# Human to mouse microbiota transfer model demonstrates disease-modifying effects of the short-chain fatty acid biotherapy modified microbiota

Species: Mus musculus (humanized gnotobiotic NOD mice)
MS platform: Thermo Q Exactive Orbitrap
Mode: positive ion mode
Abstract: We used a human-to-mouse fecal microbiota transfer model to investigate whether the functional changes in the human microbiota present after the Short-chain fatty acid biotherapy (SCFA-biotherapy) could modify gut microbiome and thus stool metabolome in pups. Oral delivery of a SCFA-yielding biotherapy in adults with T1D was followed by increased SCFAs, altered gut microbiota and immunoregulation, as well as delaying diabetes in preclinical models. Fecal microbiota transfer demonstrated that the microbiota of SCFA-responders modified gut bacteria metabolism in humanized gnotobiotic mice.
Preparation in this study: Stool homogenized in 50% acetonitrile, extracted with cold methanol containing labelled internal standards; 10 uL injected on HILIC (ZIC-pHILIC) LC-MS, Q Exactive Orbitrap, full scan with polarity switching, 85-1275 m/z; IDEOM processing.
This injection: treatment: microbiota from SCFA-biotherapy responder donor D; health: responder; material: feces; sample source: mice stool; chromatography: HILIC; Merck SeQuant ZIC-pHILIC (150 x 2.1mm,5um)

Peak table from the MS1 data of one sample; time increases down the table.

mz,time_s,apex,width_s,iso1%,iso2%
237.1492,294,1.4e6,12,-,-
245.1388,294,1.4e6,9,-,-
331.1883,294,1.4e6,19,-,-
315.1559,294,1.4e6,27,-,-
275.1613,294,1.4e6,16,-,-
369.1665,294,1.4e6,20,-,-
257.1755,294,1.2e6,28,-,-
255.1590,294,1.1e6,61,-,-
395.1810,295,4.6e6,15,-,-
351.1912,295,2.3e6,8,-,-
322.1779,295,2.2e6,21,-,-
293.1502,295,1.8e6,25,-,-
302.2085,295,1.8e6,9,-,-
359.2277,295,1.7e6,20,-,-
359.1817,295,1.7e6,35,-,-
479.2517,295,1.6e6,18,-,-
307.1909,295,1.6e6,32,-,-
438.2253,295,1.4e6,21,-,-
375.1563,295,1.4e6,36,-,-
410.1638,295,1.3e6,7,-,-
319.1421,295,1.3e6,7,-,-
359.1612,295,1.2e6,42,-,-
212.1287,295,1.2e6,12,-,-
222.1130,296,3.1e6,17,-,-
296.1623,296,2.6e6,23,-,-
380.2646,296,2.4e6,13,-,-
408.2129,296,2.2e6,26,-,-
232.0974,296,1.8e6,27,-,-
335.1250,296,1.6e6,15,-,-
424.2083,296,1.6e6,15,-,-
394.1971,296,1.5e6,48,-,-
230.0851,296,1.5e6,14,-,-
421.1997,296,1.2e6,24,-,-
423.1781,297,1.9e6,23,-,-
313.1397,297,1.3e6,65,-,-
209.1180,298,2.1e6,15,-,-
267.1594,298,1.4e6,15,-,-
343.1305,298,1.2e6,7,-,-
395.3002,298,1.2e6,15,-,-
376.1405,299,3.3e6,16,-,-
269.1506,299,2.8e6,30,-,-
256.1761,299,2.5e6,12,-,-
239.1499,299,2.5e6,15,-,-
340.1887,299,2.2e6,18,-,-
291.1463,299,1.7e6,10,-,-
450.1768,299,1.5e6,19,-,-
249.1491,299,1.1e6,28,-,-
442.3166,299,1.1e6,23,-,-
353.1709,300,2.9e6,55,-,-
320.1624,300,2.1e6,17,-,-
337.1400,300,2.1e6,16,-,-
307.1296,300,2.0e6,20,-,-
367.1508,300,1.8e6,44,-,-
357.3003,300,1.6e6,26,-,-
314.1727,300,1.6e6,21,-,-
391.1528,300,1.3e6,38,-,-
306.0974,300,1.3e6,75,-,-
355.1509,300,1.2e6,34,-,-
405.1673,300,1.2e6,37,-,-
240.0692,300,1.2e6,13,-,-
309.1437,300,1.2e6,10,-,-
434.1832,300,1.1e6,22,-,-
273.1242,301,2.4e6,14,-,-
401.1430,301,2.4e6,21,-,-
309.1816,301,2.4e6,23,-,-
366.1536,301,2.1e6,77,-,-
333.1439,301,1.9e6,11,-,-
346.1876,301,1.8e6,24,-,-
244.0975,301,1.7e6,17,-,-
346.1291,301,1.3e6,56,-,-
242.1141,301,1.4e6,13,-,-
460.2542,301,1.3e6,10,-,-
435.2245,302,3.6e6,17,-,-
374.2381,302,2.5e6,17,-,-
339.1556,302,1.9e6,89,-,-
305.1500,302,1.8e6,34,-,-
338.1381,302,1.6e6,14,-,-
408.3116,302,1.5e6,27,-,-
380.1715,302,1.4e6,28,-,-
383.1826,302,1.2e6,16,-,-
406.1493,302,1.2e6,19,-,-
506.2804,303,4.2e6,21,-,-
240.0872,303,3.5e6,28,-,-
281.1502,303,2.4e6,34,-,-
409.1636,303,2.4e6,25,-,-
448.2222,303,1.9e6,23,-,-
249.1255,303,1.6e6,23,-,-
284.2954,303,1.5e6,35,-,-
408.1670,303,1.2e6,5,-,-
246.1239,303,1.1e6,18,-,-
306.1488,304,5.1e6,21,-,-
188.1287,304,4.3e6,21,-,-
325.1384,304,3.8e6,19,-,-
335.1610,304,2.8e6,51,-,-
309.1580,304,1.8e6,17,-,-
245.1502,304,1.5e6,62,-,-
381.1176,304,1.1e6,63,-,-
297.1812,305,5.0e6,25,-,-
350.1554,305,3.2e6,23,-,-
277.1761,305,2.6e6,18,-,-
378.1958,305,2.5e6,24,-,-
254.1142,305,1.5e6,31,-,-
304.1183,305,1.3e6,84,-,-
299.1260,305,1.2e6,20,-,-
276.1812,306,2.0e6,19,-,-
254.1388,306,1.5e6,25,-,-
247.1544,306,1.5e6,33,-,-
258.0797,306,1.3e6,21,-,-
345.1452,306,1.1e6,32,-,-
206.0850,307,2.7e6,23,-,-
304.2124,307,1.7e6,27,-,-
271.1537,307,1.2e6,36,-,-
460.3865,307,1.1e6,32,-,-
323.1602,308,3.5e6,46,-,-
377.1708,308,3.5e6,47,-,-
283.1289,308,2.4e6,29,-,-
283.2830,308,2.0e6,25,-,-
232.1547,308,1.8e6,27,-,-
277.1186,308,1.5e6,77,-,-
352.1758,308,1.4e6,64,-,-
429.3733,308,1.4e6,25,-,-
394.1503,308,1.3e6,28,-,-
149.0237,308,1.2e6,19,-,-
361.1400,309,1.6e6,81,-,-
396.1655,309,1.2e6,10,-,-
286.2746,310,1.7e6,35,-,-
310.2744,310,1.6e6,14,-,-
343.1296,310,1.2e6,35,-,-
111.0443,310,1.2e6,86,-,-
301.2936,310,1.1e6,25,-,-
309.0866,311,4.0e6,61,34,-
363.1554,311,2.1e6,73,-,-
212.1495,311,1.2e6,14,-,-
186.1130,311,1.2e6,24,-,-
295.1656,312,4.3e6,72,-,-
236.1129,312,1.5e6,34,-,-
332.1498,312,1.3e6,51,-,-
317.1146,312,1.2e6,19,-,-
327.1541,313,3.2e6,41,-,-
381.1659,314,1.3e6,41,-,-
284.1488,314,1.1e6,26,-,-
367.1872,315,1.3e6,88,-,-
299.1729,316,2.1e6,22,-,-
263.1028,316,1.8e6,23,-,-
488.3746,316,1.6e6,39,-,-
217.1577,316,1.4e6,32,-,-
472.3509,316,1.3e6,40,-,-
443.3801,317,1.8e6,32,-,-
475.3779,317,1.8e6,61,-,-
917.7594,317,1.3e6,36,-,-
172.1336,318,1.2e6,45,-,-
533.3270,319,1.1e6,19,-,-
151.1121,319,1.1e6,29,-,-
271.1906,320,3.9e6,62,-,-
228.1598,320,2.1e6,68,-,-
411.1925,320,1.9e6,31,-,-
362.1630,320,1.5e6,27,-,-
482.3996,320,1.2e6,31,-,-
423.3627,321,4.8e6,42,36,-
212.1370,321,2.6e6,62,-,-
459.3825,322,3.0e6,46,-,-
476.4110,322,1.6e6,32,-,-
273.0870,322,1.6e6,25,-,-
237.1489,322,1.4e6,36,-,-
223.1697,323,3.7e6,73,-,-
285.1452,323,1.5e6,82,-,-
241.1802,323,1.3e6,60,-,-
473.3630,324,6.0e6,77,38,-
455.3525,324,5.4e6,59,-,-
471.3475,324,3.7e6,41,-,-
133.1014,325,2.3e6,65,-,-
440.3610,325,1.8e6,44,-,-
933.7552,325,1.2e6,37,63,-
359.1611,325,1.2e6,27,-,-
214.1186,325,1.1e6,58,-,-
301.1766,326,1.6e6,49,-,-
413.1726,326,1.3e6,29,-,-
378.1547,329,1.7e6,12,-,-
171.0656,329,1.4e6,67,-,-
329.1345,329,1.2e6,26,-,-
303.1710,329,1.2e6,23,-,-
439.3577,331,5.0e6,42,-,-
508.4014,331,3.1e6,55,-,-
492.3765,333,1.8e6,41,-,-
300.1805,333,1.2e6,23,-,-
121.0650,333,1.1e6,88,-,-
456.3559,334,2.1e6,37,-,-
104.0707,334,1.5e6,87,-,-
253.0711,336,5.3e6,91,14,-
437.3418,336,1.3e6,31,-,-
491.3737,337,5.6e6,65,-,-
453.3425,337,1.9e6,29,-,-
378.1184,337,1.4e6,73,-,-
325.1549,337,1.4e6,15,-,-
345.1448,338,1.2e6,30,-,-
390.1553,338,1.1e6,25,-,-
298.1644,339,1.4e6,75,-,-
426.3219,340,5.8e6,13,-,-
231.1707,340,2.6e6,15,-,-
274.1076,340,1.8e6,38,-,-
